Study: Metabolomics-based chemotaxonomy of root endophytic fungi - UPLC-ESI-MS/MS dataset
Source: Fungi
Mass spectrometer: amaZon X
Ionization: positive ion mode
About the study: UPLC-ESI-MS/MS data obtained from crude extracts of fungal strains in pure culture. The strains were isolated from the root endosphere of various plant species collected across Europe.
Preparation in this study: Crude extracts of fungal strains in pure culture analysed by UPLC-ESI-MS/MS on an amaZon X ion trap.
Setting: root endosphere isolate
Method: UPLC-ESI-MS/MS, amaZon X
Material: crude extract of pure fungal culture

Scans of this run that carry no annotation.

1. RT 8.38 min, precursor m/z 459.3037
209.129 : 74; 227.123 : 212; 228.122 : 39; 243.110 : 36; 245.115 : 41; 261.131 : 37; 263.191 : 37; 265.112 : 39; 279.109 : 47; 281.187 : 34; 283.150 : 125; 297.135 : 74; 299.157 : 60; 301.131 : 163; 315.140 : 121; 317.174 : 64; 381.301 : 55; 387.278 : 54; 393.247 : 34; 405.283 : 178; 406.235 : 41; 421.301 : 39; 423.255 : 398; 424.223 : 90; 439.297 : 179; 440.271 : 62; 441.242 : 999; 442.298 : 250

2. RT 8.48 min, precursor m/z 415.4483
119.104 : 999; 120.081 : 75; 127.057 : 95; 133.141 : 117; 134.129 : 26; 145.084 : 30; 151.096 : 23; 246.999 : 78; 258.915 : 34; 277.056 : 116; 279.071 : 31; 295.044 : 298; 296.078 : 42; 297.044 : 22; 397.098 : 105; 398.071 : 29

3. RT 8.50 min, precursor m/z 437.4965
159.076 : 72; 189.053 : 63; 222.991 : 55; 245.049 : 50; 263.092 : 68; 265.022 : 87; 273.022 : 50; 279.104 : 108; 281.110 : 112; 283.170 : 81; 285.117 : 53; 303.088 : 999; 304.084 : 168; 306.053 : 53; 315.179 : 60; 319.209 : 64; 321.251 : 110; 325.115 : 52; 373.094 : 48; 377.181 : 153; 385.209 : 49; 391.231 : 89; 401.085 : 63; 407.215 : 82; 409.360 : 111; 419.216 : 68; 420.180 : 65; 421.247 : 318

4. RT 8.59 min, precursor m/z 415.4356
119.129 : 999; 120.089 : 92; 123.935 : 21; 127.055 : 83; 133.130 : 115; 145.045 : 30; 151.157 : 40; 247.028 : 64; 259.142 : 41; 277.044 : 174; 279.141 : 42; 295.070 : 345; 296.085 : 38; 397.150 : 140; 397.363 : 20; 398.151 : 24

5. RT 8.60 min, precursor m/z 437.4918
163.194 : 94; 187.089 : 75; 201.140 : 87; 243.145 : 71; 267.104 : 83; 269.020 : 87; 279.984 : 73; 283.151 : 228; 293.134 : 89; 297.076 : 88; 298.125 : 134; 303.070 : 999; 303.955 : 95; 306.116 : 75; 321.086 : 146; 351.067 : 87; 367.117 : 213; 369.148 : 70; 373.280 : 91; 391.327 : 238; 392.121 : 147; 400.196 : 98; 405.138 : 73; 407.135 : 92; 418.200 : 190; 419.237 : 574; 420.211 : 126; 421.236 : 386

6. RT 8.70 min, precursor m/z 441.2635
177.157 : 51; 225.173 : 70; 227.146 : 79; 243.154 : 62; 247.218 : 55; 249.191 : 50; 265.179 : 60; 277.118 : 61; 283.174 : 103; 297.159 : 68; 299.143 : 83; 307.101 : 52; 309.156 : 58; 317.169 : 75; 335.177 : 77; 351.248 : 55; 353.170 : 82; 369.217 : 59; 387.253 : 87; 393.238 : 133; 395.290 : 81; 403.211 : 81; 405.274 : 220; 406.200 : 73; 421.254 : 381; 422.273 : 129; 423.255 : 999; 424.273 : 160

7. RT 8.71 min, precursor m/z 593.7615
229.129 : 93; 311.149 : 69; 327.117 : 66; 328.142 : 115; 329.189 : 177; 330.216 : 71; 341.125 : 80; 343.154 : 71; 361.181 : 326; 362.209 : 73; 411.191 : 143; 427.183 : 90; 429.195 : 91; 439.234 : 60; 443.097 : 69; 459.115 : 115; 461.203 : 999; 462.199 : 266; 477.132 : 54; 527.168 : 103; 545.297 : 102; 546.186 : 61; 559.277 : 221; 560.200 : 85; 561.196 : 220; 574.118 : 82; 575.146 : 90; 577.194 : 458

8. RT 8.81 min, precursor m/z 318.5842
253.256 : 28; 265.269 : 53; 270.193 : 42; 282.301 : 542; 283.317 : 61; 300.261 : 999; 301.308 : 156

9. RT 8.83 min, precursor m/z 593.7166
259.136 : 247; 261.104 : 201; 277.133 : 130; 293.132 : 148; 311.235 : 69; 328.156 : 96; 329.117 : 95; 343.186 : 155; 355.127 : 106; 359.173 : 105; 361.205 : 230; 362.181 : 119; 375.130 : 68; 411.206 : 82; 427.212 : 157; 428.172 : 71; 429.278 : 124; 461.167 : 999; 462.119 : 139; 509.199 : 119; 527.213 : 164; 541.208 : 155; 543.154 : 79; 559.251 : 436; 560.177 : 113; 561.229 : 367; 574.194 : 86; 575.218 : 82

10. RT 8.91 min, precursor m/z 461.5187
189.057 : 39; 207.097 : 102; 208.079 : 24; 283.120 : 36; 285.161 : 44; 299.158 : 39; 383.322 : 37; 407.300 : 26; 425.303 : 295; 426.296 : 85; 427.354 : 22; 442.286 : 41; 443.285 : 999; 444.251 : 278; 445.301 : 51

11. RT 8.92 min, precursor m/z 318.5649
201.144 : 21; 202.991 : 33; 220.922 : 50; 221.250 : 27; 226.147 : 280; 227.088 : 107; 239.113 : 37; 239.273 : 29; 241.123 : 23; 253.194 : 30; 254.131 : 37; 263.089 : 113; 264.184 : 43; 265.312 : 91; 270.204 : 36; 271.060 : 50; 271.248 : 37; 281.095 : 142; 282.269 : 648; 283.295 : 38; 287.182 : 23; 288.054 : 22; 290.093 : 64; 299.123 : 634; 300.266 : 999; 301.175 : 77

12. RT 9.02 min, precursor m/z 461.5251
189.093 : 32; 207.117 : 103; 233.125 : 21; 283.151 : 41; 285.190 : 41; 299.163 : 39; 383.252 : 32; 407.301 : 34; 425.273 : 195; 426.290 : 108; 442.319 : 131; 443.282 : 999; 444.264 : 334; 445.247 : 51

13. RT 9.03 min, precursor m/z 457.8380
163.133 : 72; 207.118 : 43; 243.076 : 58; 269.164 : 57; 279.134 : 48; 281.096 : 58; 283.118 : 45; 298.135 : 52; 299.108 : 109; 301.190 : 66; 317.193 : 86; 331.234 : 45; 333.139 : 41; 371.196 : 48; 393.237 : 71; 405.224 : 98; 409.296 : 93; 410.267 : 51; 411.233 : 80; 421.264 : 217; 422.222 : 117; 423.206 : 220; 425.209 : 38; 438.179 : 99; 438.388 : 44; 439.221 : 632; 440.231 : 195; 441.283 : 999

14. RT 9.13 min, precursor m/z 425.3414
157.168 : 64; 175.092 : 82; 199.135 : 121; 211.160 : 571; 212.152 : 121; 225.139 : 90; 245.096 : 71; 251.177 : 108; 253.126 : 68; 263.140 : 77; 265.182 : 88; 267.164 : 85; 269.147 : 999; 270.172 : 195; 279.129 : 63; 283.161 : 138; 285.145 : 107; 307.238 : 71; 319.237 : 71; 337.216 : 99; 377.266 : 63; 379.243 : 75; 389.255 : 118; 395.268 : 198; 405.198 : 89; 406.308 : 83; 407.260 : 909; 408.242 : 191

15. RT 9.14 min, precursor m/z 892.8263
328.169 : 63; 432.174 : 55; 467.292 : 23; 481.271 : 31; 483.242 : 40; 730.265 : 785; 738.268 : 36; 756.246 : 197; 757.205 : 21; 772.195 : 24; 773.334 : 36; 773.918 : 29; 774.325 : 146; 774.903 : 22; 820.347 : 48; 838.032 : 22; 838.337 : 95; 856.348 : 318; 857.409 : 41; 872.320 : 52; 872.841 : 33; 873.236 : 146; 873.549 : 81; 874.298 : 999; 874.697 : 132; 874.953 : 31; 875.387 : 68; 875.927 : 23

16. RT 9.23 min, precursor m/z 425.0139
211.147 : 172; 217.143 : 196; 227.068 : 116; 229.129 : 149; 245.135 : 120; 267.134 : 206; 269.146 : 219; 283.175 : 122; 291.182 : 122; 293.137 : 105; 299.093 : 121; 307.165 : 162; 321.219 : 159; 323.130 : 110; 335.145 : 227; 337.257 : 145; 353.217 : 322; 375.275 : 241; 377.277 : 385; 379.341 : 134; 387.236 : 230; 393.266 : 263; 394.247 : 128; 395.280 : 288; 405.237 : 999; 406.280 : 244; 407.247 : 454; 408.194 : 176

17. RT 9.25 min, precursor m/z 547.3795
254.085 : 25; 321.035 : 25; 334.141 : 22; 351.242 : 22; 403.173 : 20; 421.132 : 20; 429.126 : 202; 430.068 : 45; 445.272 : 22; 455.112 : 54; 461.342 : 27; 482.008 : 29; 484.288 : 36; 485.071 : 56; 487.085 : 999; 488.089 : 327; 489.082 : 55; 497.074 : 113; 498.012 : 37; 511.256 : 31; 514.082 : 35; 516.172 : 27; 528.182 : 75; 529.084 : 953; 530.045 : 411; 531.141 : 77; 534.218 : 22; 538.005 : 46

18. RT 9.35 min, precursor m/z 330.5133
234.209 : 30; 257.178 : 31; 263.241 : 29; 266.226 : 58; 282.334 : 25; 294.258 : 583; 295.314 : 187; 300.247 : 51; 312.251 : 999; 312.866 : 49; 313.236 : 208

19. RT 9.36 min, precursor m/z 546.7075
330.317 : 75; 471.077 : 69; 472.077 : 25; 487.102 : 481; 488.087 : 145; 502.107 : 43; 529.065 : 999; 530.041 : 292

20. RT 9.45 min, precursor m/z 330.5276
113.053 : 67; 125.015 : 34; 130.110 : 32; 133.137 : 80; 167.897 : 39; 172.079 : 45; 180.147 : 83; 188.976 : 80; 213.991 : 96; 217.990 : 44; 219.272 : 40; 247.053 : 43; 256.186 : 100; 265.209 : 87; 270.224 : 122; 282.210 : 51; 284.120 : 40; 284.304 : 48; 289.113 : 44; 293.110 : 77; 294.326 : 760; 295.294 : 249; 301.209 : 45; 303.334 : 107; 311.171 : 81; 311.931 : 34; 312.264 : 999; 313.274 : 193

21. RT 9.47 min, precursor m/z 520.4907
184.075 : 999; 184.995 : 43; 397.335 : 21; 422.158 : 20; 466.303 : 24; 502.281 : 883; 503.263 : 252; 504.117 : 20

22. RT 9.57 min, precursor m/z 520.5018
184.071 : 522; 185.103 : 33; 456.212 : 23; 474.246 : 21; 478.204 : 31; 479.239 : 38; 481.230 : 22; 488.324 : 25; 501.281 : 50; 502.273 : 999; 503.313 : 269; 504.265 : 72

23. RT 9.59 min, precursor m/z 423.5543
225.086 : 230; 229.129 : 153; 241.069 : 170; 253.159 : 119; 263.204 : 216; 279.142 : 141; 281.143 : 159; 283.101 : 131; 299.131 : 154; 305.117 : 125; 317.140 : 161; 323.138 : 113; 335.115 : 260; 336.174 : 113; 337.207 : 134; 347.232 : 124; 353.193 : 315; 375.283 : 133; 377.220 : 191; 379.257 : 165; 387.195 : 116; 393.195 : 302; 394.267 : 162; 395.230 : 115; 404.203 : 209; 405.244 : 999; 406.239 : 247; 407.230 : 523

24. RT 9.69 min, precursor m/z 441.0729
184.110 : 293; 186.113 : 797; 187.141 : 198; 189.084 : 156; 213.146 : 800; 214.159 : 162; 219.141 : 133; 225.136 : 216; 235.107 : 140; 239.150 : 130; 253.097 : 192; 265.143 : 413; 267.128 : 139; 281.151 : 158; 283.141 : 148; 304.168 : 161; 305.138 : 135; 351.138 : 132; 388.250 : 317; 389.307 : 170; 393.221 : 319; 394.261 : 154; 406.215 : 828; 407.254 : 478; 421.225 : 360; 423.256 : 333; 424.233 : 999; 425.212 : 155

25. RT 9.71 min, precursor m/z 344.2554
120.148 : 290; 156.184 : 280; 161.084 : 155; 165.147 : 111; 174.134 : 181; 177.147 : 96; 185.120 : 264; 186.868 : 142; 202.169 : 119; 244.936 : 219; 254.178 : 113; 257.084 : 112; 258.992 : 337; 269.834 : 115; 281.174 : 268; 298.270 : 695; 300.990 : 124; 307.219 : 313; 308.147 : 155; 309.147 : 100; 310.262 : 258; 315.124 : 199; 325.142 : 442; 326.338 : 192; 328.170 : 98; 332.085 : 306; 333.108 : 158; 342.381 : 999

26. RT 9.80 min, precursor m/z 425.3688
156.145 : 85; 169.144 : 197; 171.140 : 224; 209.163 : 161; 211.150 : 171; 213.108 : 64; 225.109 : 84; 227.102 : 181; 229.145 : 885; 230.140 : 125; 244.146 : 163; 245.144 : 100; 263.134 : 65; 265.142 : 99; 267.138 : 251; 283.172 : 79; 285.124 : 95; 305.210 : 64; 319.169 : 110; 323.157 : 91; 335.201 : 72; 337.134 : 161; 389.222 : 371; 390.246 : 78; 405.243 : 168; 406.300 : 94; 407.228 : 999; 408.287 : 276

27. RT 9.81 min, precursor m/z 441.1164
177.132 : 167; 184.075 : 126; 186.127 : 351; 189.091 : 193; 213.108 : 400; 227.072 : 128; 229.171 : 130; 231.101 : 132; 241.144 : 201; 247.145 : 134; 261.076 : 134; 265.136 : 375; 267.144 : 308; 283.140 : 273; 295.142 : 134; 299.105 : 181; 369.162 : 227; 388.269 : 125; 393.233 : 412; 394.350 : 124; 403.208 : 165; 405.216 : 284; 406.285 : 376; 411.286 : 236; 421.242 : 999; 422.242 : 308; 423.252 : 996; 424.266 : 570

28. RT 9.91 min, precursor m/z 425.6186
163.109 : 43; 169.110 : 35; 171.095 : 35; 181.151 : 35; 185.180 : 45; 187.123 : 219; 197.122 : 95; 207.123 : 37; 209.090 : 439; 210.125 : 86; 221.118 : 39; 223.140 : 65; 227.110 : 184; 228.067 : 71; 243.138 : 363; 244.118 : 836; 245.146 : 518; 246.139 : 55; 249.167 : 144; 257.129 : 177; 267.158 : 999; 268.112 : 184; 269.143 : 35; 285.162 : 770; 286.125 : 126; 337.189 : 44; 407.255 : 361; 408.223 : 101

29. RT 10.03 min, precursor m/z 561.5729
184.072 : 617; 229.166 : 228; 245.064 : 182; 261.144 : 300; 277.022 : 125; 311.210 : 126; 327.173 : 346; 329.188 : 127; 341.220 : 242; 343.159 : 144; 397.168 : 124; 411.203 : 327; 412.206 : 251; 413.243 : 155; 425.226 : 136; 427.276 : 241; 429.214 : 999; 430.152 : 248; 440.131 : 123; 441.229 : 159; 495.223 : 194; 497.324 : 174; 511.181 : 231; 527.197 : 311; 529.185 : 452; 529.365 : 153; 543.260 : 290; 544.235 : 149

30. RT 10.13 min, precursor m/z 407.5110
161.130 : 238; 191.043 : 248; 197.117 : 159; 223.105 : 201; 229.144 : 317; 243.158 : 455; 244.094 : 216; 251.148 : 219; 255.193 : 181; 263.143 : 450; 265.042 : 194; 267.094 : 199; 277.144 : 189; 281.093 : 327; 283.147 : 697; 295.122 : 229; 301.125 : 221; 305.195 : 559; 309.147 : 230; 319.112 : 254; 323.137 : 716; 324.102 : 264; 337.193 : 937; 338.187 : 393; 347.045 : 195; 347.331 : 285; 389.253 : 999; 390.325 : 175

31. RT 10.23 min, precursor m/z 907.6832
463.246 : 111; 464.245 : 33; 465.261 : 999; 466.275 : 107; 467.254 : 23; 887.425 : 21

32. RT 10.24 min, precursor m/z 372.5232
208.178 : 22; 265.202 : 39; 282.292 : 274; 283.277 : 246; 284.270 : 23; 300.267 : 999; 301.277 : 297; 302.268 : 27; 306.178 : 25; 310.248 : 24; 337.215 : 22; 353.897 : 22; 354.378 : 426; 355.329 : 108

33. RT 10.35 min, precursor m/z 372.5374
116.140 : 870; 165.084 : 26; 189.010 : 29; 214.116 : 45; 221.151 : 31; 247.124 : 26; 265.155 : 38; 268.178 : 27; 280.991 : 25; 282.330 : 448; 283.249 : 764; 284.183 : 122; 300.241 : 999; 301.202 : 149; 310.261 : 137; 324.195 : 26; 325.367 : 26; 335.217 : 41; 336.269 : 80; 337.359 : 24; 353.271 : 102; 354.344 : 454; 354.981 : 244; 355.304 : 109; 356.007 : 123; 357.059 : 51; 361.178 : 26; 369.963 : 29

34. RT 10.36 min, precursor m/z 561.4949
245.143 : 369; 259.160 : 224; 261.133 : 342; 277.172 : 164; 282.259 : 157; 300.256 : 282; 301.279 : 172; 304.257 : 647; 329.146 : 448; 343.199 : 369; 345.217 : 259; 409.262 : 167; 411.217 : 803; 413.242 : 177; 427.215 : 240; 429.232 : 999; 445.209 : 173; 461.262 : 185; 493.219 : 332; 509.263 : 366; 511.233 : 262; 512.337 : 152; 527.214 : 446; 529.194 : 606; 530.251 : 192; 542.325 : 550; 543.309 : 425; 544.316 : 269

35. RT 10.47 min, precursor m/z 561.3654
193.055 : 275; 245.202 : 478; 259.088 : 248; 261.061 : 265; 286.192 : 330; 293.120 : 223; 304.162 : 999; 305.204 : 332; 329.151 : 278; 331.168 : 321; 387.267 : 286; 411.204 : 592; 427.279 : 289; 429.198 : 724; 430.225 : 442; 445.268 : 261; 461.185 : 260; 495.224 : 332; 496.282 : 227; 511.231 : 467; 525.431 : 230; 527.274 : 560; 528.321 : 294; 529.317 : 313; 541.990 : 299; 542.401 : 863; 543.270 : 325; 544.091 : 302

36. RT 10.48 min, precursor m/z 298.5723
153.076 : 38; 163.172 : 25; 165.085 : 22; 180.080 : 513; 180.990 : 57; 182.082 : 63; 222.135 : 29; 235.118 : 22; 243.022 : 22; 261.160 : 55; 262.188 : 48; 279.194 : 598; 280.088 : 999; 281.039 : 162

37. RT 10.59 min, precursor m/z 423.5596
169.080 : 90; 173.078 : 179; 195.085 : 82; 197.128 : 197; 201.204 : 107; 213.179 : 103; 215.050 : 107; 225.113 : 618; 227.128 : 92; 243.115 : 150; 244.132 : 518; 255.127 : 277; 265.148 : 882; 266.085 : 107; 266.317 : 84; 267.084 : 97; 270.209 : 86; 283.137 : 999; 284.108 : 143; 295.176 : 88; 299.143 : 102; 309.194 : 97; 325.047 : 83; 335.130 : 170; 353.126 : 90; 405.317 : 249; 406.231 : 123; 407.307 : 302

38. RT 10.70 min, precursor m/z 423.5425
169.110 : 122; 193.091 : 153; 194.102 : 212; 197.121 : 235; 225.109 : 427; 237.091 : 129; 241.168 : 136; 243.109 : 196; 244.157 : 224; 255.142 : 238; 265.089 : 497; 267.133 : 142; 279.108 : 148; 280.179 : 128; 283.149 : 722; 295.184 : 126; 335.138 : 179; 337.130 : 139; 350.195 : 129; 353.083 : 229; 363.269 : 206; 377.246 : 261; 388.184 : 123; 392.242 : 212; 393.317 : 177; 395.224 : 223; 405.233 : 999; 406.203 : 270

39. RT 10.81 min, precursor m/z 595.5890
171.054 : 63; 199.107 : 83; 243.067 : 251; 271.171 : 103; 287.142 : 123; 303.183 : 70; 304.149 : 71; 331.132 : 352; 332.219 : 117; 338.238 : 93; 347.052 : 92; 348.182 : 72; 375.204 : 261; 465.250 : 419; 466.245 : 182; 469.222 : 793; 470.261 : 235; 471.164 : 84; 483.266 : 999; 484.243 : 186; 485.252 : 101; 495.252 : 67; 509.207 : 617; 510.243 : 207; 565.296 : 182; 576.343 : 117; 577.299 : 167; 578.225 : 120

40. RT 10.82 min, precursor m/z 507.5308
155.107 : 66; 171.054 : 70; 180.051 : 28; 183.101 : 28; 199.040 : 49; 227.112 : 37; 243.098 : 195; 244.147 : 40; 259.064 : 30; 279.948 : 57; 280.833 : 27; 287.052 : 112; 300.277 : 42; 381.136 : 999; 382.102 : 92; 383.083 : 26; 407.159 : 25; 421.200 : 333; 422.172 : 109; 449.191 : 68; 461.091 : 25; 465.140 : 36; 472.186 : 35; 475.105 : 60; 487.323 : 24; 488.290 : 57; 490.175 : 52; 491.299 : 39

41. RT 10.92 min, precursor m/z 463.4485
156.036 : 67; 198.965 : 60; 200.051 : 77; 215.045 : 102; 243.121 : 100; 253.085 : 64; 289.068 : 52; 323.132 : 486; 324.096 : 61; 336.150 : 80; 337.100 : 999; 338.214 : 137; 339.126 : 94; 377.145 : 113; 384.255 : 213; 385.265 : 544; 391.144 : 170; 417.252 : 123; 418.249 : 74; 421.080 : 65; 433.243 : 270; 434.175 : 102; 435.227 : 556; 436.194 : 180; 445.267 : 451; 446.222 : 330; 447.247 : 126; 448.294 : 71

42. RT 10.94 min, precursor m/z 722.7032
397.200 : 153; 497.256 : 197; 498.308 : 72; 512.293 : 116; 521.239 : 74; 539.293 : 90; 540.239 : 48; 544.247 : 999; 545.233 : 257; 546.347 : 49; 562.266 : 308; 563.257 : 116; 586.230 : 64; 604.357 : 55; 621.280 : 66; 639.340 : 415; 640.331 : 185; 654.355 : 111; 655.371 : 119; 668.401 : 384; 669.386 : 144; 672.362 : 356; 673.353 : 176; 674.367 : 51; 686.356 : 664; 687.354 : 338; 704.349 : 490; 705.326 : 307

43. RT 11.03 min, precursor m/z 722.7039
397.222 : 107; 407.168 : 93; 497.244 : 187; 498.312 : 104; 539.306 : 171; 544.252 : 843; 545.279 : 242; 562.214 : 415; 563.243 : 172; 604.310 : 89; 621.310 : 116; 639.355 : 280; 640.321 : 221; 654.412 : 146; 658.290 : 121; 668.333 : 353; 669.364 : 236; 672.315 : 264; 673.362 : 190; 675.328 : 103; 676.397 : 87; 686.351 : 806; 687.351 : 420; 702.352 : 296; 703.294 : 208; 704.280 : 999; 705.223 : 252; 705.408 : 119

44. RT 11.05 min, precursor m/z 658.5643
280.091 : 37; 282.113 : 29; 584.281 : 315; 585.295 : 149; 610.187 : 26; 639.460 : 57; 640.299 : 999; 640.773 : 61; 641.240 : 433; 641.691 : 22; 642.221 : 61; 642.486 : 22

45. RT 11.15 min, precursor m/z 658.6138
215.230 : 64; 271.188 : 122; 296.118 : 63; 313.179 : 61; 415.313 : 69; 459.040 : 90; 459.282 : 119; 508.085 : 62; 515.322 : 61; 518.291 : 83; 554.369 : 92; 577.306 : 73; 597.236 : 68; 603.147 : 63; 608.318 : 57; 612.266 : 75; 613.316 : 80; 621.087 : 61; 622.242 : 112; 638.748 : 80; 639.334 : 320; 639.701 : 80; 640.281 : 517; 641.004 : 262; 641.332 : 999; 642.308 : 394; 649.243 : 116; 656.262 : 60

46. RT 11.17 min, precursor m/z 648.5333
207.022 : 133; 304.136 : 34; 317.193 : 111; 319.274 : 45; 335.198 : 999; 336.121 : 799; 337.118 : 131; 347.928 : 23; 354.076 : 60; 448.259 : 40; 479.112 : 29; 488.192 : 34; 520.186 : 346; 521.104 : 46; 521.266 : 23; 560.162 : 176; 561.201 : 73; 567.232 : 23; 584.997 : 28; 604.173 : 24; 616.194 : 39; 618.245 : 164; 619.287 : 25; 629.283 : 29; 630.122 : 31; 631.288 : 183; 632.335 : 47; 640.554 : 28

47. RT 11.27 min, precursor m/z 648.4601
206.124 : 36; 207.122 : 51; 247.121 : 24; 304.106 : 40; 305.082 : 24; 317.146 : 102; 318.189 : 54; 334.094 : 34; 335.206 : 999; 336.130 : 799; 337.111 : 69; 448.253 : 20; 519.194 : 40; 520.150 : 81; 523.235 : 27; 560.141 : 248; 561.206 : 89; 630.236 : 60; 631.223 : 107

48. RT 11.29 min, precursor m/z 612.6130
482.372 : 218; 483.363 : 68; 499.341 : 33; 500.402 : 999; 501.379 : 291; 502.349 : 34; 593.349 : 22; 597.245 : 25

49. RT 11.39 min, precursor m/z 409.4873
171.170 : 39; 185.155 : 65; 195.116 : 70; 213.128 : 308; 214.124 : 42; 223.190 : 70; 225.102 : 48; 227.173 : 82; 249.162 : 53; 251.144 : 121; 252.189 : 35; 263.171 : 75; 265.212 : 94; 266.201 : 46; 267.163 : 999; 268.140 : 160; 281.179 : 52; 291.182 : 63; 293.190 : 57; 295.164 : 107; 307.193 : 140; 308.208 : 35; 309.200 : 433; 310.231 : 102; 321.197 : 348; 322.225 : 80; 391.230 : 210; 392.277 : 62

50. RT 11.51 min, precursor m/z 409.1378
173.137 : 27; 197.169 : 21; 209.161 : 119; 210.133 : 20; 211.162 : 34; 213.123 : 28; 265.123 : 32; 267.156 : 999; 268.124 : 131; 269.120 : 30; 295.244 : 37; 309.159 : 29; 321.217 : 43; 334.161 : 76; 335.159 : 55; 337.155 : 20; 378.129 : 31; 391.275 : 70

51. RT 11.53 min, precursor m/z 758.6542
312.295 : 203; 404.061 : 166; 407.116 : 150; 445.145 : 160; 486.229 : 157; 598.173 : 251; 600.184 : 162; 648.438 : 190; 690.291 : 214; 697.273 : 150; 707.301 : 208; 710.254 : 234; 711.277 : 229; 712.153 : 230; 720.270 : 280; 726.378 : 284; 728.320 : 246; 738.024 : 160; 738.356 : 680; 738.567 : 347; 739.512 : 569; 740.388 : 999; 741.332 : 377; 741.630 : 382; 742.423 : 360; 751.571 : 211; 752.421 : 277; 756.378 : 157
